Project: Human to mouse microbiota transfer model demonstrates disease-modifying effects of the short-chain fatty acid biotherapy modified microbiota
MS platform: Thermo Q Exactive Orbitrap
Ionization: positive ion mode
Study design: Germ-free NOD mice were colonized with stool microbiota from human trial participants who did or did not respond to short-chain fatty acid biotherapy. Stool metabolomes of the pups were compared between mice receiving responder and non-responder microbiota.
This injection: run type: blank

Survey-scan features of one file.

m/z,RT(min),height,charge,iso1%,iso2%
160.1813,20.89,1.1e5,-,-,-
182.1029,20.91,2.8e5,-,-,-
340.3161,20.91,1.2e5,-,-,-
166.1080,20.91,1.1e5,-,-,-
212.1231,20.91,9.6e4,-,-,-
227.1393,20.91,9.0e4,-,-,-
174.1607,20.93,3.5e5,-,-,-
301.2604,20.94,9.7e4,-,-,-
378.1764,20.96,1.2e5,-,-,-
129.1026,20.96,8.9e4,-,-,-
340.1922,20.97,2.3e5,-,-,-
212.0624,20.97,2.2e5,-,-,-
147.1496,20.97,1.2e5,-,-,-
265.1771,20.99,1.4e5,-,-,-
340.2942,21.01,1.5e5,-,-,-
166.0650,21.01,9.2e4,-,-,-
100.1123,21.02,1.7e5,-,-,-
212.9867,21.04,8.6e4,-,-,-
310.2134,21.04,8.5e4,-,-,-
212.0789,21.05,1.9e5,-,-,-
212.1296,21.05,1.7e5,-,-,-
340.3290,21.05,1.5e5,2,45,-
212.0682,21.05,1.2e5,-,-,-
192.6165,21.14,8.9e4,-,-,-
344.1824,21.15,1.0e5,-,-,-
340.1906,21.17,2.3e5,-,-,-
100.1120,21.17,1.8e5,-,-,-
158.6339,21.17,1.7e5,-,-,-
212.1233,21.17,1.1e5,-,-,-
227.1395,21.17,9.3e4,-,-,-
101.9844,21.18,1.6e5,-,-,-
416.2398,21.20,9.9e4,-,-,-
165.0682,21.20,8.7e4,-,-,-
262.1428,21.22,1.5e5,-,-,-
417.1873,21.22,9.8e4,-,-,-
453.2780,21.22,9.8e4,-,-,-
140.0217,21.23,1.8e5,-,-,-
157.1534,21.23,1.0e5,-,-,-
204.0875,21.23,9.2e4,-,-,-
144.1262,21.25,1.3e5,-,-,-
333.1665,21.31,1.7e5,-,-,-
340.3034,21.31,1.5e5,-,-,-
299.1613,21.31,1.3e5,-,-,-
209.6194,21.31,1.1e5,-,-,-
340.2039,21.31,9.3e4,-,-,-
100.1120,21.33,1.8e5,-,-,-
434.2149,21.33,1.1e5,-,-,-
195.9753,21.35,1.5e5,-,-,-
212.1297,21.35,1.4e5,-,-,-
142.1173,21.38,1.3e5,-,-,-
180.9403,21.38,8.7e4,-,-,-
344.9558,21.39,8.5e4,-,-,-
287.2447,21.41,3.6e5,-,-,-
156.6058,21.41,9.1e4,-,-,-
263.9112,21.44,2.0e5,-,-,-
147.1689,21.46,2.0e5,-,-,-
123.0441,21.46,8.7e4,-,-,-
163.0619,21.47,2.0e5,-,-,-
212.0686,21.47,1.0e5,-,-,-
320.1660,21.49,1.2e5,-,-,-
434.1899,21.49,1.0e5,-,-,-
303.1553,21.51,2.1e5,-,-,-
363.2070,21.51,1.8e5,-,-,-
284.1978,21.51,1.7e5,-,-,-
140.1081,21.51,9.3e4,-,-,-
264.9101,21.54,9.0e4,-,-,-
304.9378,21.57,2.9e5,-,-,-
284.9889,21.57,9.5e4,-,-,-
122.0066,21.59,3.6e5,-,-,-
240.9988,21.59,1.1e5,-,-,-
142.0518,21.60,9.4e4,-,-,-
300.9664,21.60,8.6e4,-,-,-
449.2185,21.62,9.2e4,-,-,-
260.9127,21.67,2.2e5,-,-,-
200.1764,21.67,2.2e5,-,-,-
340.3303,21.67,1.1e5,-,-,-
212.0616,21.70,1.9e5,-,-,-
340.1904,21.70,1.3e5,-,-,-
101.1076,21.75,9.1e4,-,-,-
340.2265,21.76,1.2e5,-,-,-
133.0975,21.83,1.8e5,-,-,-
349.1612,21.83,1.5e5,-,-,-
166.0463,21.83,1.4e5,-,-,-
197.0093,21.85,1.9e5,-,-,-
100.1120,21.93,1.5e5,-,-,-
319.1491,21.96,4.2e5,1,14,-
157.0289,21.96,2.7e5,-,-,-
212.1288,21.96,2.0e5,-,-,-
143.0489,21.98,1.1e5,-,-,-
171.9599,22.01,2.4e5,-,-,-
215.6737,22.01,1.1e5,-,-,-
340.3034,22.01,9.5e4,-,-,-
340.1920,22.02,8.7e4,-,-,-
239.9647,22.06,1.2e5,-,-,-
212.0682,22.06,1.1e5,-,-,-
232.6527,22.07,1.2e5,-,-,-
212.1297,22.12,1.7e5,-,-,-
147.1132,22.12,1.0e5,-,-,-
212.0624,22.15,1.7e5,-,-,-
100.1119,22.19,1.5e5,-,-,-
